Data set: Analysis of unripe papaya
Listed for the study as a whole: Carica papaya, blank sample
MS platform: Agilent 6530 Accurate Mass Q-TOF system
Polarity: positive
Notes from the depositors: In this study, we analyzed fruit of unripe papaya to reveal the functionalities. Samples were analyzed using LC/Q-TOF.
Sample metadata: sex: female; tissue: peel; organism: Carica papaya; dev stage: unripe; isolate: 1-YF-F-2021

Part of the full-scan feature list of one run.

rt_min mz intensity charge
13.92 142.965 1.3e3 -
13.94 139.968 1.3e3 -
13.95 70.958 1.4e3 -
13.95 143.961 1.2e3 -
13.97 343.223 1.2e3 -
13.99 154.967 1.3e3 -
14.00 116.978 1.4e3 -
14.01 186.962 1.6e3 -
14.02 186.958 1.6e3 -
14.02 172.976 1.3e3 -
14.06 249.994 1.3e3 -
14.08 131.930 1.3e3 -
14.09 249.996 1.4e3 -
14.11 186.958 1.4e3 -
14.11 142.964 1.4e3 -
14.12 100.931 1.3e3 -
14.14 176.929 1.8e3 -
14.15 172.972 1.3e3 -
14.16 186.961 1.5e3 -
14.16 99.927 1.4e3 -
14.18 172.969 1.3e3 -
14.21 232.979 1.8e3 -
14.22 176.930 1.4e3 -
14.23 200.000 1.5e3 -
14.23 114.983 1.2e3 -
14.24 142.964 1.6e3 -
14.25 157.966 2.1e3 -
14.25 182.979 2.0e3 -
14.28 112.960 1.3e3 -
14.28 182.983 1.8e3 -
14.28 172.972 1.3e3 -
14.29 232.979 1.8e3 -
14.29 116.977 1.4e3 -
14.30 112.955 1.4e3 -
14.30 114.978 1.2e3 -
14.33 124.962 1.2e3 -
14.34 112.958 1.5e3 -
14.36 209.139 1.3e3 -
14.39 114.091 2.5e3 -
14.39 59.050 1.8e3 -
14.39 172.973 1.4e3 -
14.41 126.968 1.3e3 -
14.45 420.249 1.3e3 -
14.46 116.977 1.2e3 -
14.48 172.973 1.4e3 -
14.50 77.502 1.4e3 -
14.50 159.969 1.3e3 -
14.55 299.099 1.2e3 -
14.55 136.062 1.2e3 -
14.56 434.237 2.5e3 -
14.56 109.945 1.4e3 -
14.56 143.035 1.3e3 -
14.57 154.967 1.4e3 -
14.58 126.965 1.3e3 -
14.58 99.925 1.3e3 -
14.62 332.134 2.2e3 -
14.62 186.958 1.9e3 -
14.63 142.963 1.5e3 -
14.65 274.201 1.6e3 -
14.65 142.962 1.3e3 -
14.66 147.042 1.2e3 -
14.67 296.171 1.5e3 -
14.67 186.960 1.3e3 -
14.68 748.034 1.3e3 -
14.68 111.984 1.8e3 -
14.68 112.956 1.3e3 -
14.69 147.044 1.6e3 -
14.69 232.978 1.3e3 -
14.70 117.091 1.5e3 -
14.70 581.299 2.0e3 -
14.73 112.957 1.4e3 -
14.74 122.053 2.9e3 -
14.74 130.967 2.2e3 -
14.74 159.968 1.3e3 -
14.75 99.926 1.4e3 -
14.75 135.101 1.3e3 -
14.77 157.966 2.3e3 -
14.78 114.981 1.2e3 -
14.78 117.935 1.6e3 -
14.78 206.099 1.5e3 -
14.80 418.402 1.8e3 -
14.82 232.980 1.2e3 -
14.83 124.962 1.3e3 -
14.84 131.932 1.3e3 -
14.85 111.983 1.5e3 -
14.87 99.926 1.4e3 -
14.88 140.954 3.1e3 -
14.90 112.958 1.6e3 -
14.91 186.957 1.7e3 -
14.92 182.980 2.0e3 -
14.97 218.103 1.9e3 -
14.98 186.960 1.3e3 -
15.07 231.169 2.6e3 -
15.07 140.955 2.4e3 -
15.09 99.928 1.5e3 -
15.12 186.959 1.7e3 -
15.12 109.944 1.4e3 -
15.12 126.966 1.3e3 -
15.15 122.053 3.0e3 -
15.15 172.973 1.4e3 -
